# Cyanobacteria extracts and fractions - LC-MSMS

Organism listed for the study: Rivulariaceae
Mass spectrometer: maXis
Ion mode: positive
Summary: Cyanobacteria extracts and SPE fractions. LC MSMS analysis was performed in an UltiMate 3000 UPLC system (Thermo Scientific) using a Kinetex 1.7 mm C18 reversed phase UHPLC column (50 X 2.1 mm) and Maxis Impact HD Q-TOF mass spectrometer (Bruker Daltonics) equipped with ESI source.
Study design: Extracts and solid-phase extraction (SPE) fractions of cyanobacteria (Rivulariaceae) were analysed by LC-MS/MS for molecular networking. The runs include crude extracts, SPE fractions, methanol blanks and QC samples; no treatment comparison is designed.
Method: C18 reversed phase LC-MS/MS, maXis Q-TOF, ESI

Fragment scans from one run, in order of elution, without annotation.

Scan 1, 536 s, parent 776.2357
(774.5228,11) (773.5226,16) (723.4984,5) (503.1034,5) (497.3047,14) (445.1173,9) (431.0834,6) (430.0835,10) (429.0826,28) (373.0862,8) (372.0950,9) (371.0931,33) (361.0192,5) (360.0208,18) (359.0196,40) (358.0588,5) (357.0591,24) (356.0613,43) (355.0608,100) (341.0063,14) (313.2612,5) (301.0477,8) (300.0501,13) (299.0494,46) (297.0691,10) (285.9990,6) (284.9958,26) (282.0371,5) (281.0370,15) (266.9860,8) (225.0258,14) (224.0467,7) (223.0455,29) (167.0318,4) (149.0202,10) (73.0099,5)

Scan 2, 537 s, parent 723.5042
(723.5039,100) (721.5385,5) (721.2778,3) (720.5278,1) (685.3704,1) (605.4110,2) (583.4344,1) (547.4708,1) (498.3063,1) (497.3064,2) (496.2943,3) (495.2879,9) (471.2772,1) (470.2763,4) (469.2725,14) (467.2596,1) (447.2901,1) (312.2494,1) (311.2454,3) (285.2303,2) (243.0676,1) (237.2051,1) (211.1870,1) (185.0211,1)

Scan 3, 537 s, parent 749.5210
(749.5203,100) (747.5850,1) (747.5163,1) (746.5689,1) (707.3629,1) (497.2939,1) (496.2935,6) (495.2891,18) (473.3101,1) (471.1381,1) (365.3063,1) (312.2467,1) (311.2454,2) (237.2061,1) (185.0191,1) (164.8959,1)

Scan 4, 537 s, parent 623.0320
(623.0313,100) (621.5281,10) (620.5224,22) (558.0149,30) (541.0076,9) (540.0026,83) (477.9847,32) (475.9881,18) (457.9797,4) (455.9817,13) (415.9652,11) (413.9700,13) (393.9634,17) (351.9482,8) (331.9436,8) (289.9316,5) (269.9211,5) (227.1824,4)

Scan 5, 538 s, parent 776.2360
(774.5278,5) (773.5226,9) (503.1028,4) (497.3047,6) (445.1143,8) (431.0795,9) (430.0807,11) (429.0824,26) (415.0294,9) (373.0856,7) (372.0909,10) (371.0916,30) (361.0198,8) (360.0195,12) (359.0191,38) (358.0585,6) (357.0584,17) (356.0609,31) (355.0606,100) (342.0059,5) (341.0085,12) (311.2462,7) (301.0456,7) (300.0493,13) (299.0493,48) (297.0692,10) (285.9956,8) (284.9958,29) (281.0366,16) (266.9833,7) (239.0793,5) (225.0255,8) (224.0452,5) (223.0448,30) (167.0316,7) (149.0196,8)

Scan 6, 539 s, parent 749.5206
(749.5206,100) (497.2961,1) (496.2930,6) (495.2903,23) (473.3066,1) (312.2496,1) (311.2464,3) (237.2045,1)

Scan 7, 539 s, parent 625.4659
(625.4651,13) (623.0325,24) (622.0285,100) (558.0157,4) (541.0061,3) (540.0034,13) (477.9862,5) (475.9884,3) (455.9814,3) (413.9691,2) (393.9633,3)

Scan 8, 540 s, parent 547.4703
(547.4711,100) (545.4348,4) (545.3950,4) (494.0045,3) (473.4370,5) (355.0597,3) (238.2079,4) (237.2030,21) (231.1961,3) (219.1931,12) (205.1367,4) (191.1578,3) (182.0583,3) (177.1427,4) (163.1264,7) (153.1022,3) (151.1216,5) (149.1074,10) (147.0901,3) (139.0855,6) (137.1050,6) (135.0897,29) (123.0892,10) (121.0723,21) (113.0647,3) (111.0868,9) (111.0503,2) (109.0700,6) (107.0546,5) (97.0684,12) (95.0531,32) (93.0366,7) (83.0511,9) (81.0348,6) (79.0189,5) (69.0326,3)

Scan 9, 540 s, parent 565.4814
(565.4811,5) (548.4728,7) (547.4694,19) (473.4331,3) (313.2538,3) (312.2498,21) (311.2463,100) (238.0622,3) (237.2043,9) (237.0622,13) (219.1923,6) (163.1242,2) (149.1078,5) (137.1063,3) (135.0894,9) (123.0884,4) (121.0724,8) (109.0709,4) (107.0552,2) (97.0691,4) (95.0534,5) (93.0378,2) (83.0507,3) (81.0347,3)

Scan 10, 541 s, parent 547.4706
(547.4699,100) (545.4537,3) (545.3765,5) (474.4359,3) (355.0524,3) (311.2454,3) (299.0544,3) (266.9809,3) (242.0882,6) (238.2100,4) (237.2054,19) (237.0624,3) (219.1913,14) (205.1400,4) (203.1614,3) (182.0598,4) (177.1393,4) (163.1254,5) (151.1217,3) (149.1062,16) (137.1056,7) (135.0892,34) (123.0885,11) (121.0731,22) (111.0869,6) (109.0711,9) (107.0547,13) (97.0682,8) (97.0329,3) (96.0567,4) (95.0534,22) (93.0367,7) (83.0521,11) (81.0340,6) (79.0193,3) (69.0332,5)

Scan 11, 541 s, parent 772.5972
(772.5955,15) (548.4760,11) (547.4724,29) (503.1096,5) (461.1491,11) (447.1656,4) (445.1188,9) (430.0909,4) (429.0812,30) (415.1504,5) (415.0275,5) (373.0815,5) (372.0920,5) (371.0931,34) (360.0181,5) (359.0199,32) (356.0618,21) (355.0597,91) (342.0083,4) (341.0042,9) (312.2495,14) (311.2460,100) (300.0466,6) (299.0486,42) (298.0670,5) (297.0740,5) (284.9975,22) (281.0397,11) (239.0780,4) (233.1702,4) (225.0249,9) (224.0440,5) (223.0469,28) (207.1535,11) (167.0352,7) (149.0189,7)

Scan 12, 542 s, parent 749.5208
(749.5205,100) (497.2961,1) (496.2932,7) (495.2894,25) (473.3081,1) (469.2731,1) (312.2503,1) (311.2465,3) (243.0686,1) (237.2051,1)

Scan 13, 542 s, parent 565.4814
(565.4781,5) (548.4724,7) (547.4709,20) (473.4309,3) (337.2628,3) (313.2563,3) (312.2500,19) (311.2466,100) (285.2289,4) (237.2045,10) (219.1928,6) (177.1433,2) (163.1237,3) (149.1071,5) (137.1062,4) (135.0897,9) (123.0884,5) (121.0730,7) (111.0868,3) (109.0703,4) (107.0546,3) (97.0689,5) (95.0533,6) (83.0509,4) (81.0354,3)

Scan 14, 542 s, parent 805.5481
(805.5483,100) (751.5250,1) (750.5243,8) (749.5195,18) (525.2036,2) (524.2000,7) (499.3102,3) (498.3092,18) (497.3052,60) (495.2891,2) (474.1565,2) (355.0630,1) (331.2124,2) (314.2638,1) (313.2621,5)

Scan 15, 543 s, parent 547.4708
(547.4704,100) (545.4564,13) (545.3943,14) (263.2195,6) (242.0864,18) (238.2012,6) (237.2048,15) (219.1967,15) (210.0621,7) (205.1390,10) (182.0589,14) (168.0441,8) (163.1279,8) (161.1081,6) (159.0905,6) (149.1091,14) (149.0690,6) (137.1050,9) (135.0885,14) (133.0728,11) (123.0883,17) (121.0729,16) (109.0716,14) (107.0550,8) (95.0527,15) (93.0392,9) (83.0509,8) (81.0352,10) (69.0369,12) (67.0187,5)

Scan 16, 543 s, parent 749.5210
(749.5201,100) (498.3063,1) (497.3011,2) (496.2943,5) (495.2898,21) (493.2712,1) (473.3056,1) (469.2727,1) (312.2482,1) (311.2459,2) (237.2061,1)

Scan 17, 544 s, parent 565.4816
(565.4822,5) (563.4053,2) (562.4438,2) (549.4751,2) (548.4743,9) (547.4724,20) (314.2614,2) (313.2606,14) (312.2491,18) (311.2468,100) (310.2968,4) (309.2304,4) (285.2303,5) (282.2659,3) (237.2042,7) (237.0613,2) (235.1899,2) (219.1910,6) (163.1239,4) (153.1041,2) (151.1224,2) (151.0878,3) (149.1073,4) (139.0870,2) (137.1064,3) (135.0902,8) (123.0890,5) (121.0729,9) (111.0869,3) (109.0709,7) (107.0547,4) (97.0687,4) (95.0524,8) (93.0362,3) (83.0518,5) (81.0357,3)

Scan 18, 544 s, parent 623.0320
(623.0312,100) (621.4188,5) (558.0153,26) (541.0060,9) (540.0045,81) (477.9846,27) (475.9895,15) (457.9801,4) (455.9815,14) (415.9685,9) (413.9710,12) (393.9636,12) (351.9489,7) (331.9426,7) (313.2614,5) (289.9304,6)

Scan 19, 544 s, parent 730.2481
(728.5397,2) (727.5295,5) (606.4168,3) (549.4771,3) (548.4740,12) (547.4715,27) (395.2483,2) (314.2662,5) (313.2615,24) (312.2499,34) (311.2468,100) (309.2321,11) (291.2759,3) (285.2313,2) (239.2167,2) (237.2048,7) (219.1887,2) (163.1265,3) (149.1066,3) (137.1067,2) (135.0900,3) (121.0750,3) (97.0692,3) (95.0520,3) (81.0357,3)

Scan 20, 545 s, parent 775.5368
(775.5370,100) (522.3078,2) (521.3064,6) (496.2924,4) (495.2888,14) (445.1119,1) (430.0852,3) (429.0833,4) (373.0744,1) (372.0912,1) (371.0921,5) (361.0169,1) (360.0214,2) (359.0195,7) (357.0586,3) (356.0637,6) (355.0610,15) (347.0760,1) (341.0062,2) (337.2629,1) (333.0612,1) (312.2511,1) (311.2471,3) (300.0529,2) (299.0489,9) (297.0670,2) (285.9986,1) (284.9951,3) (281.0367,3) (266.9847,1) (257.2122,1) (237.2040,1) (225.0261,2) (223.0447,5) (167.0322,2) (149.0206,2)

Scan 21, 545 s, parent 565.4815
(565.4773,5) (563.4456,11) (562.4443,17) (548.4738,8) (547.4708,19) (315.2689,3) (314.2643,13) (313.2632,50) (312.2499,19) (311.2467,100) (310.3004,4) (309.2299,18) (282.2631,3) (237.2045,8) (219.1953,3) (217.1751,5) (217.1405,3) (163.1253,2) (161.1109,3) (159.0931,3) (151.0869,4) (151.0510,6) (149.1076,3) (139.0841,3) (137.1054,5) (135.0894,8) (127.0854,2) (123.0886,7) (121.0723,8) (119.0579,3) (109.0709,3) (107.0553,7) (97.0677,4) (95.0527,10) (83.0511,6) (81.0364,4)

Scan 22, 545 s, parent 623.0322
(623.0325,100) (621.4240,5) (559.0187,4) (558.0153,26) (541.0062,8) (540.0027,83) (478.9854,3) (477.9854,34) (475.9907,16) (457.9778,4) (455.9821,18) (415.9658,12) (413.9708,13) (395.9571,3) (393.9625,16) (353.9463,4) (351.9485,7) (331.9420,10) (329.9479,4) (289.9293,5) (269.9225,4)

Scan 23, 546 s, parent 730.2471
(728.5128,6) (727.5286,11) (699.4996,4) (686.3748,5) (639.1130,5) (606.4220,6) (605.4178,7) (562.4342,4) (548.4686,13) (547.4720,25) (452.2519,3) (452.1683,3) (395.2486,4) (355.0579,6) (351.2259,3) (349.2042,3) (345.1303,9) (315.2655,6) (314.2663,25) (313.2616,73) (312.2521,15) (311.2458,100) (309.2316,22) (300.0472,3) (257.2322,5) (239.2199,6) (237.2051,7) (217.1796,3) (169.0781,3) (151.0509,3) (135.0890,5) (127.1216,4) (123.0877,5) (121.0732,4) (109.0706,6) (97.0706,5)

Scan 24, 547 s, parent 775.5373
(775.5365,100) (708.1703,1) (707.1737,1) (639.1053,1) (522.3060,1) (521.3066,4) (520.2953,1) (519.2904,3) (499.3095,1) (498.3074,2) (497.3046,8) (496.2944,2) (495.2905,8) (463.1701,1) (429.0845,1) (371.0910,2) (361.0188,1) (360.0160,1) (359.0198,2) (357.0580,1) (356.0620,2) (355.0607,4) (341.0056,1) (337.2611,1) (313.2601,1) (311.2458,1) (301.0468,1) (299.0491,2) (297.0686,1) (284.9959,1) (281.0370,1) (243.0679,1) (239.2173,1) (225.0233,1) (223.0461,1) (167.0315,1)

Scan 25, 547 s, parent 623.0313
(623.0322,100) (621.4173,5) (559.0165,4) (558.0154,26) (541.0067,10) (540.0046,79) (478.9816,4) (477.9853,32) (475.9891,19) (457.9804,4) (455.9825,14) (415.9679,10) (413.9700,12) (393.9620,16) (353.9461,4) (351.9518,8) (331.9433,10) (289.9300,7)

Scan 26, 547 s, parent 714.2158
(712.1708,8) (711.4944,5) (711.1709,11) (490.3279,6) (477.3152,8) (476.3125,17) (458.3038,5) (445.1133,7) (431.0786,5) (430.0813,11) (429.0800,37) (373.0848,5) (372.0926,6) (371.0927,22) (361.0149,5) (360.0203,11) (359.0198,48) (357.0586,13) (356.0611,23) (355.0607,100) (341.0076,17) (311.0857,5) (303.0071,4) (300.0509,8) (299.0504,38) (297.0715,5) (285.9978,5) (284.9947,25) (281.0394,12) (266.9821,9) (239.0755,7) (238.0666,7) (237.0621,75) (225.0252,9) (223.0457,20) (167.0309,5)

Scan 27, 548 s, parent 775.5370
(775.5370,100) (639.1011,1) (521.3038,1) (520.2938,2) (519.2903,6) (499.3132,1) (498.3091,4) (497.3061,15) (495.2888,2) (495.1934,1) (475.3237,1) (464.1698,1) (463.1671,1) (403.1446,1) (371.0921,1) (359.0180,1) (355.0606,1) (335.2495,1) (313.2622,2) (239.2200,1) (185.0217,1)

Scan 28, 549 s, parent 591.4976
(591.4990,5) (574.4904,7) (573.4855,13) (499.3510,5) (418.9863,4) (400.9768,3) (337.2575,4) (336.2504,12) (335.2471,54) (317.2363,5) (314.2649,20) (313.2618,100) (310.3003,7) (279.2188,3) (262.2090,7) (261.2057,33) (257.2334,4) (243.1939,11) (239.2210,6) (173.1104,4) (167.0319,11) (163.1250,5) (159.0920,6) (149.1077,7) (149.0200,10) (147.0914,4) (147.0406,3) (135.0907,6) (133.0742,4) (123.0883,7) (121.0729,4) (109.0706,9) (107.0542,3) (95.0532,10) (81.0350,5) (73.0112,3)

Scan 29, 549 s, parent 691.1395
(691.1394,100) (689.5131,11) (629.4731,3) (430.0781,3) (378.1364,5) (377.1256,5) (373.0919,4) (361.0192,6) (359.0177,4) (358.0569,7) (357.0559,13) (356.0620,7) (355.0591,9) (345.0983,7) (342.0085,6) (317.1045,7) (313.0727,9) (302.0499,3) (301.0471,8) (300.0482,7) (299.0526,5) (286.9945,3) (282.0351,4) (281.0377,3) (257.0753,5) (239.2229,3) (227.0260,6) (226.0274,3) (225.0271,5) (224.0451,4) (223.0449,5) (205.1407,3) (165.1032,4) (150.0203,3) (149.0210,6) (123.0868,3)

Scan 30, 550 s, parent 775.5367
(775.5369,100) (520.2939,2) (519.2906,7) (499.3125,1) (498.3080,5) (497.3054,16) (475.3231,1) (463.1671,1) (355.0602,1) (335.2495,1) (314.2650,1) (313.2618,2) (239.2203,1)

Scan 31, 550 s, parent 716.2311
(445.1143,8) (431.0802,8) (430.0830,14) (429.0823,33) (373.0842,6) (372.0925,9) (371.0922,24) (361.0175,9) (360.0199,16) (359.0192,49) (358.0587,4) (357.0587,20) (356.0610,35) (355.0603,100) (343.0042,4) (342.0084,6) (341.0076,19) (311.0854,4) (301.0473,5) (300.0497,10) (299.0491,36) (297.0695,6) (285.9971,6) (284.9961,27) (282.0381,4) (281.0373,13) (266.9842,8) (239.0650,8) (238.0638,18) (237.0624,80) (225.0254,13) (224.0471,4) (223.0456,21) (167.0320,6) (149.0192,7) (73.0106,6)

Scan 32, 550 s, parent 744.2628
(705.5082,6) (435.1711,6) (430.0814,6) (429.0816,18) (415.0334,10) (371.0906,7) (361.0166,8) (360.0174,9) (359.0184,20) (357.0566,10) (356.0633,17) (355.0602,40) (341.0070,7) (313.0840,5) (311.0878,6) (301.0460,10) (300.0493,14) (299.0495,44) (292.2871,5) (284.9961,10) (282.0376,9) (281.0370,16) (240.0790,9) (239.0647,24) (238.0629,40) (237.0625,100) (227.0251,6) (225.0251,15) (221.0678,8) (182.0504,6) (181.0496,19) (167.0321,15) (164.0366,5) (163.0365,20) (149.0190,12) (147.0397,7)

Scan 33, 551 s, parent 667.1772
(431.0804,6) (430.0827,10) (429.0825,23) (418.9890,6) (400.9797,4) (362.0180,4) (361.0181,19) (360.0199,32) (359.0192,100) (357.0593,5) (356.0603,9) (355.0602,30) (343.0007,9) (342.0081,13) (341.0074,39) (324.9756,4) (300.0497,5) (299.0490,19) (286.9941,3) (285.9962,5) (284.9964,22) (281.0371,6) (266.9839,8) (240.0789,6) (239.0784,27) (226.0259,5) (225.0248,28) (223.0464,3) (221.0666,13) (207.0127,6) (167.0322,21) (150.0205,3) (149.0196,21) (147.0402,9) (91.0245,5) (73.0105,11)

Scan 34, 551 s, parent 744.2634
(431.0818,6) (430.0856,10) (429.0825,16) (371.0951,14) (361.0228,11) (360.0181,13) (359.0205,29) (357.0604,12) (356.0594,18) (355.0594,54) (342.0057,7) (341.0045,11) (325.2622,11) (313.2617,15) (312.0847,7) (311.2444,7) (311.0882,11) (301.0469,15) (300.0467,17) (299.0490,57) (292.2860,7) (284.9963,15) (281.0392,13) (240.0768,6) (239.0743,21) (239.0642,20) (238.0641,32) (237.0625,100) (225.0254,19) (223.0484,7) (221.0651,10) (181.0487,21) (167.0322,13) (163.0367,18) (149.0207,21) (91.0251,6)

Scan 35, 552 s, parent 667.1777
(431.0842,7) (430.0838,10) (429.0831,24) (418.9900,6) (400.9758,5) (361.0173,20) (360.0211,31) (359.0194,100) (357.0579,6) (356.0617,11) (355.0607,28) (343.0012,10) (342.0092,11) (341.0081,35) (324.9751,5) (300.0513,5) (299.0496,20) (286.9962,3) (285.9963,7) (284.9959,23) (281.0382,7) (266.9853,9) (240.0787,5) (239.0780,27) (226.0252,5) (225.0254,31) (222.0683,3) (221.0665,15) (207.0121,7) (168.0316,4) (167.0324,20) (150.0190,4) (149.0195,22) (147.0397,10) (91.0245,3) (73.0104,10)

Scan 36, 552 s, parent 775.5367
(775.5361,100) (773.5281,1) (772.5370,1) (520.2938,2) (519.2921,6) (499.3100,1) (498.3061,4) (497.3056,13) (494.2255,1) (445.1145,1) (429.0817,1) (372.0946,1) (371.0929,1) (359.0184,1) (357.0618,1) (356.0636,1) (355.0599,4) (336.2490,1) (313.2644,2) (299.2461,1) (299.0483,2) (284.9958,1) (239.2224,1) (223.0461,1) (203.0316,1) (185.0202,1)

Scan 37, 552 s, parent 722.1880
(722.1868,100) (647.3146,3) (587.3002,5) (432.0772,4) (431.0814,6) (430.0849,3) (374.0935,3) (373.0920,4) (372.0957,3) (362.0169,6) (361.0160,8) (360.0198,4) (359.0520,5) (359.0184,7) (358.0590,10) (357.0575,20) (356.0612,14) (355.0601,7) (343.0099,2) (302.0492,2) (301.0482,7) (300.0453,3) (299.0504,6) (286.9953,5) (285.9963,3) (284.9952,4) (240.0641,2) (239.0621,8) (238.0628,7) (237.0610,10) (227.0236,3) (225.0277,3) (224.0450,3) (223.0458,3) (167.0283,2) (73.0112,3)

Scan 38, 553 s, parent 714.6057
(508.4197,22) (507.4159,55) (429.0821,29) (371.0923,20) (359.0200,45) (356.0599,28) (355.0602,90) (299.0485,27) (284.9956,23) (269.2107,27) (255.1959,22) (243.1944,20) (238.0641,15) (237.0621,69) (229.1770,21) (215.1603,25) (213.1445,23) (203.1601,25) (201.1436,56) (199.1289,19) (189.1428,74) (187.1270,32) (175.1257,69) (173.1100,26) (161.1082,37) (159.0927,27) (157.0974,21) (149.1084,20) (147.0911,22) (145.0763,17) (135.0899,20) (133.0737,23) (121.0723,53) (119.0565,19) (109.0708,18) (87.0468,100)

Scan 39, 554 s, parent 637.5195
(637.5201,17) (508.4194,23) (507.4159,60) (377.3121,13) (281.2115,12) (269.2121,18) (267.1965,15) (255.1957,14) (243.1940,13) (227.1607,15) (215.1607,27) (213.1453,29) (203.1596,25) (201.1437,67) (199.1285,17) (190.1460,13) (189.1427,75) (187.1273,39) (177.1407,15) (175.1255,70) (173.1100,25) (163.1244,17) (161.1086,31) (159.0926,26) (157.0977,17) (149.1073,21) (147.0915,23) (145.0755,17) (135.0896,18) (133.0739,19) (123.0885,13) (121.0724,30) (119.0567,19) (109.0708,13) (107.0546,15) (87.0467,100)

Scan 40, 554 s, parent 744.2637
(741.5206,8) (691.5245,100) (431.0860,14) (430.0842,9) (429.0781,12) (416.0300,8) (415.0297,10) (360.0171,13) (359.0208,31) (357.0600,9) (356.0604,10) (355.0616,23) (344.9671,13) (341.0106,12) (325.2623,15) (313.2608,9) (311.2467,27) (301.0480,15) (300.0500,9) (299.0481,37) (281.0379,15) (241.0668,8) (239.2203,8) (239.0796,13) (238.0608,10) (237.0627,23) (225.0257,12) (223.0468,11) (189.1438,9) (181.0490,8) (167.0341,22) (149.0206,12) (147.0390,11) (95.0525,8) (74.0611,36) (73.0115,9)
